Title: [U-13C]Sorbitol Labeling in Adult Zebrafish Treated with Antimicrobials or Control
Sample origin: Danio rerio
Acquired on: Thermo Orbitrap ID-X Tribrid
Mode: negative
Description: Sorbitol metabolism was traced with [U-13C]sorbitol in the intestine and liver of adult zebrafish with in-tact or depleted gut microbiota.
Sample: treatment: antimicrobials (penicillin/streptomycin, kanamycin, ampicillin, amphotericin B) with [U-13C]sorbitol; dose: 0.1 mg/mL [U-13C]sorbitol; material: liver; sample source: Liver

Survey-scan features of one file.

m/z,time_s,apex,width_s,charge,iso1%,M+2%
133.031,294,2.6e3,18,-,-,-
202.110,295,4.1e3,11,-,-,-
262.129,295,3.9e3,11,1,17,-
88.998,295,3.6e3,12,-,-,-
217.005,296,6.1e3,13,-,-,-
147.030,296,3.1e3,11,-,-,-
116.929,296,2.5e3,3,-,-,-
164.072,296,2.5e4,3,-,-,-
114.937,296,4.4e3,4,-,-,-
262.131,296,2.9e3,7,-,-,-
90.030,296,2.8e3,7,-,-,-
158.119,297,1.0e4,9,1,10,-
177.042,297,6.1e3,6,-,-,-
202.108,297,5.6e3,14,-,-,-
96.970,298,3.2e3,6,-,-,-
116.935,298,2.9e3,11,-,-,-
173.424,298,2.8e3,9,-,-,-
75.009,298,2.4e3,10,-,-,-
73.030,299,4.6e4,3,-,-,-
101.061,299,3.4e3,19,-,-,-
119.948,300,2.5e3,5,-,-,-
115.041,300,2.5e3,3,-,-,-
177.040,300,2.6e4,10,-,-,-
147.030,300,3.4e3,7,-,-,-
145.014,301,5.0e4,8,1,3,-
174.958,301,2.8e3,6,-,-,-
127.004,302,1.4e4,6,1,17,-
127.004,302,1.4e4,8,1,16,-
114.936,302,7.3e3,7,-,-,-
165.075,302,6.7e3,11,-,-,-
151.043,302,3.4e3,11,-,-,-
99.009,302,3.2e3,8,-,-,-
102.056,302,3.1e3,4,-,-,-
160.062,303,2.1e4,10,1,5,-
75.009,303,3.8e3,4,-,-,-
255.019,303,2.9e3,21,-,-,-
226.075,303,2.8e3,10,-,-,-
90.029,304,3.0e3,4,-,-,-
151.043,305,3.9e3,12,-,-,-
131.091,306,4.8e4,9,1,4,-
